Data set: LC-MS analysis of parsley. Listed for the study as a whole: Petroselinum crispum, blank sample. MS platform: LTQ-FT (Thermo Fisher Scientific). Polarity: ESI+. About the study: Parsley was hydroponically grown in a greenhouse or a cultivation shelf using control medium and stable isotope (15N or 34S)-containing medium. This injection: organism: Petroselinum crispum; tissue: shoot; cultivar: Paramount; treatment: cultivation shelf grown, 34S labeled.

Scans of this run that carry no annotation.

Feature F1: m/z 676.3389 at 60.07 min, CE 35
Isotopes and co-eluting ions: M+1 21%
major, 30-100%: 658.3278,644.3961
moderate, 5-30%: 660.1440,645.5434,640.1768,632.4600,626.3560,614.6061,523.2093,491.3882

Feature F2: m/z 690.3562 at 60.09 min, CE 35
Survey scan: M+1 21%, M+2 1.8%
major, 30-100%: 670.3947
moderate, 5-30%: 672.3951,669.6782,645.4974
minor, 0-5%: 658.2005,644.8357

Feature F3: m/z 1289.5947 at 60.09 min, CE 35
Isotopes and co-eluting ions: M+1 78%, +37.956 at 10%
major, 30-100%: 645.3248,613.3712
minor, 0-5%: 522.4146,490.3351,476.3161,449.3918,448.2836,442.3712

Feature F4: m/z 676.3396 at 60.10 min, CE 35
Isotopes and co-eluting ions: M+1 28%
major, 30-100%: 658.2923,644.2912
moderate, 5-30%: 648.3078,643.3301,626.2408,523.1375
minor, 0-5%: 640.5070,541.2181,491.2495,383.2245

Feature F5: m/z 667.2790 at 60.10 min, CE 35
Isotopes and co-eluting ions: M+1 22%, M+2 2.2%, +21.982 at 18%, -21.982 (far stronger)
major, 30-100%: 635.3713

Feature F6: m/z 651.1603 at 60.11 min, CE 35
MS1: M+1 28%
major, 30-100%: 520.1505,519.2127,272.1186,271.1042
moderate, 5-30%: 619.3797,565.1058
minor, 0-5%: 620.5068,566.3018,475.2795,434.3464

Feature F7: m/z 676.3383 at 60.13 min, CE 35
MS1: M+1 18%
major, 30-100%: 658.3655,644.2106
moderate, 5-30%: 659.4140,657.2692,654.2330,645.3282,643.5492,626.3110,523.3378,522.3221

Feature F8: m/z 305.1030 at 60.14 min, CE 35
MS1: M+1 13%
major, 30-100%: 202.9744

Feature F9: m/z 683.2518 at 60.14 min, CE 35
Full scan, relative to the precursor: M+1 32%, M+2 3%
major, 30-100%: 652.2599,651.3109

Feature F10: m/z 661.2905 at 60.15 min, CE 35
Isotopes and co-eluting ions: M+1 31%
major, 30-100%: 644.3118,630.3576,629.2620
moderate, 5-30%: 643.3372,539.2684,533.1647,515.3906,509.4048,508.2381,465.2521

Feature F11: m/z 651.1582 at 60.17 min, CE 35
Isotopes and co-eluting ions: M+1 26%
major, 30-100%: 520.2331,519.1516,272.0962,271.0545
moderate, 5-30%: 566.1756,565.1640,475.2589
minor, 0-5%: 433.1737,403.2322

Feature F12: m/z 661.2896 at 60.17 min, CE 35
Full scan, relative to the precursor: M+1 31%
major, 30-100%: 630.2523,629.2482
moderate, 5-30%: 644.4135,643.4318,612.2962,539.2123,538.3077,533.2368,509.3220,508.3312

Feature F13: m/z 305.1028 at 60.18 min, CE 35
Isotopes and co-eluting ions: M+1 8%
major, 30-100%: 202.9901

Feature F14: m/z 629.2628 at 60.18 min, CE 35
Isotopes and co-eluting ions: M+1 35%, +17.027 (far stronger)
major, 30-100%: 611.3511,585.2807
minor, 0-5%: 299.2231

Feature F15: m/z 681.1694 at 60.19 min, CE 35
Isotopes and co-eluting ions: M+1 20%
major, 30-100%: 549.1376,301.1614
moderate, 5-30%: 595.1928,286.1594
minor, 0-5%: 663.3441,662.3851,637.1428,463.0695

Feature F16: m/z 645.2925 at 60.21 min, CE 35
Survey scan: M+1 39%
major, 30-100%: 613.2798
moderate, 5-30%: 522.3228
minor, 0-5%: 595.3751,490.3557,448.3696

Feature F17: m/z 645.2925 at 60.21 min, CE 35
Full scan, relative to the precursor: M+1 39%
major, 30-100%: 613.3165
moderate, 5-30%: 522.3352
minor, 0-5%: 595.4011,490.3624

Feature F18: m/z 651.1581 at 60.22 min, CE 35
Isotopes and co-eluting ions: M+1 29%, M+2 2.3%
major, 30-100%: 519.1393,271.0638
moderate, 5-30%: 565.1408
minor, 0-5%: 475.2239,433.1837,403.2670

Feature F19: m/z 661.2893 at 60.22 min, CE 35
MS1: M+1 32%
major, 30-100%: 643.2941,629.3276,538.1368
moderate, 5-30%: 611.3162,585.3184,508.2979,496.3401,464.3489,357.0273,325.2566

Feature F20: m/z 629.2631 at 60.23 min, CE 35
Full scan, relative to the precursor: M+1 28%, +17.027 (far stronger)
major, 30-100%: 611.3651,585.2874
minor, 0-5%: 299.2049

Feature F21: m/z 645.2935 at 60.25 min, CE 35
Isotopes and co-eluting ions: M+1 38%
major, 30-100%: 613.2847
moderate, 5-30%: 522.2725
minor, 0-5%: 595.4345,490.2959,448.2850

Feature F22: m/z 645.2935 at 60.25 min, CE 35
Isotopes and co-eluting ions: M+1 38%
major, 30-100%: 613.3000
moderate, 5-30%: 614.2610,522.2898
minor, 0-5%: 595.3934,490.3298,448.2543

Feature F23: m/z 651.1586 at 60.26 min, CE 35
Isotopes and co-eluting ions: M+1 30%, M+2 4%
major, 30-100%: 519.1556,271.1085
moderate, 5-30%: 565.2328,433.2003
minor, 0-5%: 475.2002

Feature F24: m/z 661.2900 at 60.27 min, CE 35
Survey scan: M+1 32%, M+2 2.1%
major, 30-100%: 629.2173,538.2101
moderate, 5-30%: 643.3209,642.6510,611.3571,585.2757,524.1733,508.3705,496.2795,325.2675

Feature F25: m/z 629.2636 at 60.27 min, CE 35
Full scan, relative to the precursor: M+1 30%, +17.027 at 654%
major, 30-100%: 611.2438,585.3464
minor, 0-5%: 432.3879,299.2021

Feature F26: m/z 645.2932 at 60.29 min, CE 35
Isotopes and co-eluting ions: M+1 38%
major, 30-100%: 613.3088
moderate, 5-30%: 522.2333
minor, 0-5%: 595.4180,490.3979,448.3362

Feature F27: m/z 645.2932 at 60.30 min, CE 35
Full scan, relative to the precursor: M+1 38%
major, 30-100%: 614.3159,613.3258
moderate, 5-30%: 523.2788,522.2321
minor, 0-5%: 596.3748,595.3102,491.3757,490.2896,449.2939,299.2429

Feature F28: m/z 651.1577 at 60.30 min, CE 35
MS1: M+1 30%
major, 30-100%: 519.1772,271.0791
moderate, 5-30%: 565.2414,433.1262
minor, 0-5%: 475.1255,403.2474

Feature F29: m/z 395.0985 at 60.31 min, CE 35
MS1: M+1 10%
major, 30-100%: 146.9867
moderate, 5-30%: 377.2476,291.1331,230.9867,118.9523
minor, 0-5%: 376.2198,167.1106,165.0762,126.9884

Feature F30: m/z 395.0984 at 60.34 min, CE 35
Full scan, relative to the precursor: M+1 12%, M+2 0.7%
major, 30-100%: 146.9171
moderate, 5-30%: 377.2953,291.1489,231.1208
minor, 0-5%: 376.4270,253.0809,167.1391,165.0143,126.9479,119.0198

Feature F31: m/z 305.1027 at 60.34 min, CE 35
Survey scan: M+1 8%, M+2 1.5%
major, 30-100%: 202.9648

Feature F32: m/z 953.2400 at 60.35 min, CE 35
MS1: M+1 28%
major, 30-100%: 943.7258,935.2923,934.3785,750.2362,560.3246,395.0927
moderate, 5-30%: 916.4797,821.3276,789.2144,339.0748

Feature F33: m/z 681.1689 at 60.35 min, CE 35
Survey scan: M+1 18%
major, 30-100%: 549.2553,301.1294
moderate, 5-30%: 286.1194
minor, 0-5%: 662.6262,637.2824,595.1296,548.6415,505.2476,463.1226

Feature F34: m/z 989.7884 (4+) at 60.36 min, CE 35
major, 30-100%: 1203.6989,1202.9370,1175.4369,1118.8326,1117.8945,1068.9890,1068.1532,909.9368,905.7136
moderate, 5-30%: 1358.4022

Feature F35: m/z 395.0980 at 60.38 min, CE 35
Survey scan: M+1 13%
major, 30-100%: 147.0168
moderate, 5-30%: 377.1247,291.1259,231.0345
minor, 0-5%: 335.3335,253.2739,167.1222,165.0046,126.9813,118.9985

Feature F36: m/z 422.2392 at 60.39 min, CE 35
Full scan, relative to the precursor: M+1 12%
major, 30-100%: 248.9038
moderate, 5-30%: 386.9763,230.9848
minor, 0-5%: 404.1328,385.8547,369.0611,126.9297

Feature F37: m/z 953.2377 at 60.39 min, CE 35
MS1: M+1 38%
major, 30-100%: 934.6151,813.7492,788.9628,788.3411,686.6617,669.8052,551.6540,548.3264,519.2185,456.1421

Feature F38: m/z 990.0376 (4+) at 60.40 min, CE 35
major, 30-100%: 1204.2482,1203.4977,1118.8854,1069.9355,1069.2131,910.0631,905.9266
moderate, 5-30%: 1118.1484,1068.5958,860.6436

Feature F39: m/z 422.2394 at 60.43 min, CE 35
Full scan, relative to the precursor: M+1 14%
major, 30-100%: 248.8951
moderate, 5-30%: 386.8908,230.9903
minor, 0-5%: 404.2982

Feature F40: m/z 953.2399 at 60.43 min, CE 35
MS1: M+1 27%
major, 30-100%: 935.2360,852.9278,823.6756,790.9791,771.2715,753.0220,568.0318,463.2850,394.9662,383.1055

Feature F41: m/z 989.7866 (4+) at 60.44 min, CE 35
major, 30-100%: 1203.5393,1202.5836,1118.7964,1117.8079,1068.9611,909.9650,906.2617
moderate, 5-30%: 1240.6105,1204.2896,905.4733

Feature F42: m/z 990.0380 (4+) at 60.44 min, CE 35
major, 30-100%: 1203.4711,1118.8977,1118.1450,1069.3478,1068.3904,910.1982,906.1348
moderate, 5-30%: 1358.5953,1204.2200,860.3370

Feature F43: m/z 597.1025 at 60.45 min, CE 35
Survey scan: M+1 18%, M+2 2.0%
major, 30-100%: 579.3997,578.4196,553.2737,433.1353
moderate, 5-30%: 511.0161,464.1569,462.9056,437.7328,434.8836,389.1736

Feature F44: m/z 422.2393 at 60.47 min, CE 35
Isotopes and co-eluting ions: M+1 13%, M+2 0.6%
major, 30-100%: 248.9552
moderate, 5-30%: 386.8353,230.9854
minor, 0-5%: 404.2980

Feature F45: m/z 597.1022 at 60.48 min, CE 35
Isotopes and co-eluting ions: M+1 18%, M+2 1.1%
major, 30-100%: 579.3535,578.3561,553.2086,433.1781
moderate, 5-30%: 569.4184,561.0501,525.3990,511.2126,389.1165,301.1165

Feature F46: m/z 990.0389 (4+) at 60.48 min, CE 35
major, 30-100%: 1358.4659,1204.1818,1203.5413,1118.8132,1069.3658,909.8811,906.0265,860.4619
moderate, 5-30%: 1175.3265,1068.4216

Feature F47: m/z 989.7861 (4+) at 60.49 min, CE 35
major, 30-100%: 1357.7858,1203.8594,1202.8966,1118.7646,1117.7290,1069.7622,1069.1294,1068.2974,909.7861,860.3281

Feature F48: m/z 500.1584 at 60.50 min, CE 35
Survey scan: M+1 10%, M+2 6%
major, 30-100%: 481.4153,453.6864
moderate, 5-30%: 482.0446,471.1924,451.0971,421.6509,417.9035,369.1411,315.2760,211.2649

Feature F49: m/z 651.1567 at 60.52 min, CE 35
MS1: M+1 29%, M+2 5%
major, 30-100%: 519.1839,271.0747
moderate, 5-30%: 565.1126,520.1358,272.0810
minor, 0-5%: 566.2043,475.1904,433.0906,403.2636

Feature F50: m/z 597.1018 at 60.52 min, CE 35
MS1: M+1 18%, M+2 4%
major, 30-100%: 579.1902,553.3042,433.0789
moderate, 5-30%: 552.5799,525.4174,515.2922,465.1081,303.1355,302.1829,253.1956

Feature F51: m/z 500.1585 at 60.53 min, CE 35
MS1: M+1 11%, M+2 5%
major, 30-100%: 483.3363,482.3342,481.3807,456.4084,381.1895
moderate, 5-30%: 479.4084,435.6823,363.2438,359.0627,353.0128

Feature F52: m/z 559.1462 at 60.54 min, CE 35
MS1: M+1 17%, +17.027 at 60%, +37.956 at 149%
major, 30-100%: 541.3360,540.3283,523.2610,512.9879,505.5413,456.7849,451.1274,310.2233,293.1407
moderate, 5-30%: 356.7020

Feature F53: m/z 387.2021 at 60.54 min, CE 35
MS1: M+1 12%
major, 30-100%: 369.2954
moderate, 5-30%: 371.9771,357.3106,355.4100,326.9153,317.2222,285.2223,273.3358,255.0880,189.0555

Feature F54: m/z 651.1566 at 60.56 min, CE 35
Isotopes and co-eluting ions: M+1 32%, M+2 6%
major, 30-100%: 519.1645,271.0959
moderate, 5-30%: 520.1652,272.1391
minor, 0-5%: 566.2134,565.1188,475.2571,433.1358

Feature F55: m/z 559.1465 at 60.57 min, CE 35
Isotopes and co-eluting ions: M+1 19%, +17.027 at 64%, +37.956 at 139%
major, 30-100%: 550.1118,541.3831,540.5281,523.2015,508.9622,493.1153
moderate, 5-30%: 514.2886,437.7245,423.3373,319.0640

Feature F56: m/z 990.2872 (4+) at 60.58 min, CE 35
major, 30-100%: 1358.6895,1203.8917,1119.4714,1118.5955,1069.8574,1069.1365,910.5724,909.7391,906.2501,860.4740

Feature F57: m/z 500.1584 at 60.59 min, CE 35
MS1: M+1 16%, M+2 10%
major, 30-100%: 491.1169,482.4012,481.1582,470.2296,454.0921,453.0611,369.1707,255.0193
moderate, 5-30%: 430.9424,349.0554

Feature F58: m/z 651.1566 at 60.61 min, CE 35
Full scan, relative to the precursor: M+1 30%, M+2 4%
major, 30-100%: 519.1711,271.1151
moderate, 5-30%: 565.1412,520.1310,272.1243
minor, 0-5%: 566.1411,475.1948,433.1182

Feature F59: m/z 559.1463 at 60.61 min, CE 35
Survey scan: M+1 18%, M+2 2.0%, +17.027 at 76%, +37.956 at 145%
major, 30-100%: 541.2767,540.0905,467.1010
moderate, 5-30%: 549.4847,537.2231,482.1697,475.9841,435.3750,395.3447,237.0084

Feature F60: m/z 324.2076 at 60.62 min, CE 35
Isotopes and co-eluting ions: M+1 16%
major, 30-100%: 268.1242
minor, 0-5%: 212.1231

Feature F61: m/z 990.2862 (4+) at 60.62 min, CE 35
major, 30-100%: 1359.0178,1358.1704,1204.4083,1203.6156,1175.3540,1118.6300,1069.8069,1069.0055,910.0575,906.1372

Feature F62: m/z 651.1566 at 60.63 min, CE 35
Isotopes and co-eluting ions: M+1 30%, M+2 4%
major, 30-100%: 520.2350,272.1810,271.0528
moderate, 5-30%: 566.1739,521.2496,519.2595,367.1757,287.1797,273.1377,205.0879

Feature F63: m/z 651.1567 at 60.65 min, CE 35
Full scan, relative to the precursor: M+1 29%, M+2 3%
major, 30-100%: 519.1590,271.0628
moderate, 5-30%: 565.1748,433.2099
minor, 0-5%: 475.2147

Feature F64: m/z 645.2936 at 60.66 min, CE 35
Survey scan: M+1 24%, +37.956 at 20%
major, 30-100%: 613.2748
moderate, 5-30%: 627.2694,595.3546,522.3172
minor, 0-5%: 601.3950,490.1201,448.3779

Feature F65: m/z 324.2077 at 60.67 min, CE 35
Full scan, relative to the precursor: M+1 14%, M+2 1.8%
major, 30-100%: 268.1628
minor, 0-5%: 212.1410

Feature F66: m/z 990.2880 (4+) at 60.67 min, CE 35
major, 30-100%: 1204.4038,1203.6002,1175.3855,1118.8186,1069.3419,910.1501,906.3936
moderate, 5-30%: 1358.2853,1070.3478,860.3444

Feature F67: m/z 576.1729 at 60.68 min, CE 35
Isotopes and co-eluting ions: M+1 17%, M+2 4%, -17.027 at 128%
major, 30-100%: 558.5855,557.3807,495.3732,395.1846
moderate, 5-30%: 566.8917,544.3434,531.3596,512.3646,494.4943,399.3790

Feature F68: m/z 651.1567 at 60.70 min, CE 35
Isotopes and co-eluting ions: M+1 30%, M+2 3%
major, 30-100%: 519.1385,271.0679
minor, 0-5%: 565.1975,475.1924,433.1866,403.2791

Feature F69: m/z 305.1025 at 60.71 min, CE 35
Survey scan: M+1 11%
major, 30-100%: 202.9801

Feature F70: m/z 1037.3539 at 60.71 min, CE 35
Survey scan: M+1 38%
major, 30-100%: 881.2427
moderate, 5-30%: 863.2314,845.2517,615.1969,519.1650
minor, 0-5%: 1019.2310,899.3878,779.4545,579.2209,561.2424

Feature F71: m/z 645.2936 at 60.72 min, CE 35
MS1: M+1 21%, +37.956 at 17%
major, 30-100%: 613.2715
moderate, 5-30%: 627.3520,522.3268
minor, 0-5%: 601.2697,595.4398,490.2852,299.2326

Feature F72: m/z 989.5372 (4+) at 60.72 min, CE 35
major, 30-100%: 1357.3193,1203.6804,1202.8235,1202.1155,1174.3021,1118.7333,1117.5103,1069.0804,1068.2789,905.3068

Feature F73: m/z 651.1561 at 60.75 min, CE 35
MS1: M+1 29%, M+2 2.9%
major, 30-100%: 519.2247,271.1045
moderate, 5-30%: 565.0391,433.1729
minor, 0-5%: 475.1581,403.2285

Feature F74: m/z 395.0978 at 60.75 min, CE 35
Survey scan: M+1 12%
major, 30-100%: 146.9167
moderate, 5-30%: 377.3594,291.1996,231.0122
minor, 0-5%: 385.7685,335.3215,165.0557,126.9738,119.0428

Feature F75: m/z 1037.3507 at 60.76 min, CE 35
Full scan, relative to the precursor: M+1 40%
major, 30-100%: 881.3018
moderate, 5-30%: 863.2634,845.2330,519.2283
minor, 0-5%: 899.3610,615.2810,313.3099

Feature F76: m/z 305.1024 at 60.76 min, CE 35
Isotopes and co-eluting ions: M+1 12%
major, 30-100%: 202.9788

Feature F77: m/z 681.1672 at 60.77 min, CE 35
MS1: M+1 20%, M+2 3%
major, 30-100%: 549.1815,301.0659
moderate, 5-30%: 505.1515,463.1878,286.1216
minor, 0-5%: 663.1994,662.2818,595.1467,433.2970,258.0838

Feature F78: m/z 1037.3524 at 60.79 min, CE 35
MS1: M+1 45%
major, 30-100%: 881.2554
moderate, 5-30%: 863.2682,845.1638,633.2885,597.1982,519.1584
minor, 0-5%: 899.4517,615.1182,579.1874

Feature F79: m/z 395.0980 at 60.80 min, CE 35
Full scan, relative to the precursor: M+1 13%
major, 30-100%: 146.9166
moderate, 5-30%: 377.2269,291.1380,165.0569
minor, 0-5%: 335.2547,231.0598,127.0183,118.9175

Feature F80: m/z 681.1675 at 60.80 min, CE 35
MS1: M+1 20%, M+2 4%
major, 30-100%: 549.1974,301.0693
moderate, 5-30%: 595.1932,286.1954
minor, 0-5%: 663.3272,662.5609,505.0745,463.1426,433.3483,257.9605

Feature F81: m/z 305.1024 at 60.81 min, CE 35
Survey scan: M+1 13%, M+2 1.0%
major, 30-100%: 203.0068

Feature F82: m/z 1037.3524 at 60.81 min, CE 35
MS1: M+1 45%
major, 30-100%: 882.2123,881.2032,519.1597
moderate, 5-30%: 1020.6860,864.3571,863.1963,846.1847,520.2247
minor, 0-5%: 899.6102,597.1122

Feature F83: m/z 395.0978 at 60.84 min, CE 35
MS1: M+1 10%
major, 30-100%: 146.9236
moderate, 5-30%: 377.3325,376.6705,291.1082
minor, 0-5%: 363.3669,335.3538,231.0850,164.9651,126.9493,118.9529

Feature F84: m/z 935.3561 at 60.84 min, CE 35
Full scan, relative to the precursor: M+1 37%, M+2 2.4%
major, 30-100%: 519.2538,271.0698
moderate, 5-30%: 917.3824,687.3706,433.0552
minor, 0-5%: 916.6335,849.1951,669.4844

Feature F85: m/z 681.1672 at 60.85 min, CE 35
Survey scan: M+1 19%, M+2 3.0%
major, 30-100%: 549.1639,301.0838
moderate, 5-30%: 595.1989,286.0717
minor, 0-5%: 663.3510,505.2309,463.1474,433.1370,258.1184

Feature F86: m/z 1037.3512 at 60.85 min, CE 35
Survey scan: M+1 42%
major, 30-100%: 882.2159,881.1979,519.2275
moderate, 5-30%: 864.2362,863.3230,845.1200,520.1969
minor, 0-5%: 790.2015,754.7512,597.1741

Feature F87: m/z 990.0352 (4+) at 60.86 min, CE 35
major, 30-100%: 1203.9274,1118.8254,1069.3351,1068.4292,909.7377,906.2521
moderate, 5-30%: 1358.0885,910.3760,860.3525,775.4097

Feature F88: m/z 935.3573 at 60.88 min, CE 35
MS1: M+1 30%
major, 30-100%: 519.2463,271.1517
moderate, 5-30%: 917.2728,687.4931,669.3791
minor, 0-5%: 917.9816,433.2415

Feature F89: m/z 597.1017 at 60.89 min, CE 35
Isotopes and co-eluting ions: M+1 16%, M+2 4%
major, 30-100%: 579.3401,553.2381,433.1486
moderate, 5-30%: 578.3789,561.4609,534.6530,525.7161,389.1301,302.2685,301.1570

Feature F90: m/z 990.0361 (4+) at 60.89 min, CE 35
major, 30-100%: 1358.5663,1204.3135,1203.5320,1118.6370,1069.8448,1069.1764,1068.4971,910.0923,906.3475,905.6942

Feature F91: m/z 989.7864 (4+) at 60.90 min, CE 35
major, 30-100%: 1358.2015,1203.8667,1203.0552,1118.6816,1069.2610,1068.3645,971.2717,945.3375,910.0525,905.8160

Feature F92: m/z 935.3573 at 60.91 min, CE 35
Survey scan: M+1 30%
major, 30-100%: 519.1520,271.0757
moderate, 5-30%: 918.4160,917.3307,687.4899,669.5211,520.2710,433.0985,272.0124
minor, 0-5%: 670.3054

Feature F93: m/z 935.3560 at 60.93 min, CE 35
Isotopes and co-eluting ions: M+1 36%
major, 30-100%: 519.1501,271.1672
moderate, 5-30%: 917.1876,687.5208,433.1279
minor, 0-5%: 899.6608,669.4728,629.5042,461.0845,379.2330

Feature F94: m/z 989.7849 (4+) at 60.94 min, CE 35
major, 30-100%: 1203.8760,1118.6985,1117.9401,1069.2859,1068.3447,971.2112,910.1230,906.2180,905.4464,775.5573

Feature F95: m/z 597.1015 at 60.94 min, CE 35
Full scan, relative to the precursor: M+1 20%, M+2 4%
major, 30-100%: 579.2916,553.2067,433.1729
moderate, 5-30%: 588.4534,578.3105,542.2413,511.0217,497.1945,464.0669,389.0707

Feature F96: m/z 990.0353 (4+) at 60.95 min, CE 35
major, 30-100%: 1204.0234,1118.8433,1069.3053,909.8187,905.7565
moderate, 5-30%: 1358.0753,1068.3367,910.4656,906.5364,860.5209

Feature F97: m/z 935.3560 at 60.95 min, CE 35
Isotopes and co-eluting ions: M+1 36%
major, 30-100%: 519.1597,271.1488
moderate, 5-30%: 918.2944,917.3368,687.2897,669.5068,520.2422,271.9891
minor, 0-5%: 693.7782,433.1857

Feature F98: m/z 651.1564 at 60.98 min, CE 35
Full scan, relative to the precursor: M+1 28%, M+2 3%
major, 30-100%: 520.1611,519.1434,272.0826,271.1375
moderate, 5-30%: 433.1908
minor, 0-5%: 566.2003,565.1553,476.2988,475.1901,434.2479

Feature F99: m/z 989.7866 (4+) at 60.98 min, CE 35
major, 30-100%: 1240.6970,1203.7610,1202.9758,1118.5680,1069.8722,1069.1624,1068.3022,971.3363,909.9092,905.4902

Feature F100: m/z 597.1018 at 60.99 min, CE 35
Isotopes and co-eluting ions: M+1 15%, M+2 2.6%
major, 30-100%: 579.3952,553.1268,433.1633
moderate, 5-30%: 580.3354,578.4496,575.1772,560.4122,548.8787,463.7076,389.4009

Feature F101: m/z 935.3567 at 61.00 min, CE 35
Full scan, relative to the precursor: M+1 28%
major, 30-100%: 519.1982,271.1549
moderate, 5-30%: 918.2651,917.2190,687.5085,520.2023
minor, 0-5%: 669.4513,272.2235

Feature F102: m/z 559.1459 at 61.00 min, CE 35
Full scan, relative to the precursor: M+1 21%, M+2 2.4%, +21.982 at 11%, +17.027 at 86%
major, 30-100%: 541.3458,540.4886,535.2531,512.6083,394.9886,394.3180,366.1954,229.2328
moderate, 5-30%: 514.9249,491.6642

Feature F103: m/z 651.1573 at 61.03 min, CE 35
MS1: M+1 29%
major, 30-100%: 520.2497,519.1548,271.1042
moderate, 5-30%: 565.1926,272.2009
minor, 0-5%: 633.3430,566.2570,434.1673,433.1411,403.2449

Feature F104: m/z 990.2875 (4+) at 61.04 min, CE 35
major, 30-100%: 1204.4963,1203.7861,1118.8718,1069.3228,910.0972,906.1924
moderate, 5-30%: 1358.9161,1175.2341,1119.7046,860.6033

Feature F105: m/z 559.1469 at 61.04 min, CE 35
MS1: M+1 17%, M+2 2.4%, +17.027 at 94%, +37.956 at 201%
major, 30-100%: 541.4043,540.3856,527.3520,522.9811,514.9678,365.1039
moderate, 5-30%: 550.3278,513.9852,297.0748,269.0551

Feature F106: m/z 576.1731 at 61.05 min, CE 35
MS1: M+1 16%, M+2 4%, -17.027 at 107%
major, 30-100%: 557.3572,395.2228
moderate, 5-30%: 566.5044,558.2422,531.4363,524.4787,428.4245,379.8334,297.0588,165.0971

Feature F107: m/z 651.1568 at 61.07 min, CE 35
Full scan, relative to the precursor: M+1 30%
major, 30-100%: 520.1588,519.1244,272.0608,271.1097
moderate, 5-30%: 565.1082
minor, 0-5%: 633.2735,566.1525,475.2147,434.1481,433.1483

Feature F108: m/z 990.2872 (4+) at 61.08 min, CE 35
major, 30-100%: 1358.8820,1204.4702,1203.8301,1118.8853,1069.8215,1069.0789,909.9808,906.4351,860.2458
moderate, 5-30%: 910.8000

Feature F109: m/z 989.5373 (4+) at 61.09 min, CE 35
major, 30-100%: 1204.1337,1202.4674,1118.2461,1117.5140,1069.1819,1068.3103,1067.4364,971.5208,909.9507,905.5703

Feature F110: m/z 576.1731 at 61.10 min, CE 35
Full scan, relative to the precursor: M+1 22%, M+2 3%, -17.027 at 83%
major, 30-100%: 557.4184,395.1447
moderate, 5-30%: 566.1324,558.2527,549.1629,544.3780,493.0098,479.7013,432.1132,358.9146

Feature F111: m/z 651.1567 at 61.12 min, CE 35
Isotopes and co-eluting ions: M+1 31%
major, 30-100%: 519.1208,271.0711
moderate, 5-30%: 565.2039,433.1492
minor, 0-5%: 633.3364,475.2589,403.2090

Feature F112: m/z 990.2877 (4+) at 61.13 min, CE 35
major, 30-100%: 1358.6100,1240.5396,1204.1250,1175.3037,1118.9576,1069.7721,1069.1016,910.6617,909.8447,906.1490

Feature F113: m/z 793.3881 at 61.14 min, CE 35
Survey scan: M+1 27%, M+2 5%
major, 30-100%: 469.4369,451.4045,433.4133,415.3759,391.4163,349.3110,341.3560,323.2992,307.2101
moderate, 5-30%: 776.1265

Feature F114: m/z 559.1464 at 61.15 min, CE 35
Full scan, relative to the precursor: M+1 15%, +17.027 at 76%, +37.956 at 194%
major, 30-100%: 541.5341,540.2628,523.3773,520.7302,495.3988
moderate, 5-30%: 542.3975,539.4039,517.8951,512.2610,463.1093

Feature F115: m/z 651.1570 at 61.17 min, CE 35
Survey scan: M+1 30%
major, 30-100%: 519.1321,271.0721
moderate, 5-30%: 565.1326
minor, 0-5%: 475.1583,433.1246

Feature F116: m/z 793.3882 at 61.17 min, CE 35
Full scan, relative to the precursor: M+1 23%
major, 30-100%: 620.7044,469.3239,451.4070,433.3994,415.3869,307.2505
moderate, 5-30%: 680.3013,631.2739,341.2424,323.3602

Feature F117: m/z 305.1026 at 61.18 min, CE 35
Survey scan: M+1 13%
major, 30-100%: 202.9825

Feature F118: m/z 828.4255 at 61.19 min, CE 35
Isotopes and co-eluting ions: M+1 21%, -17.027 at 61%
major, 30-100%: 805.9078,796.2849,792.7283,774.5193,769.2125,656.6902,615.4926,608.3280,325.8247,271.1761
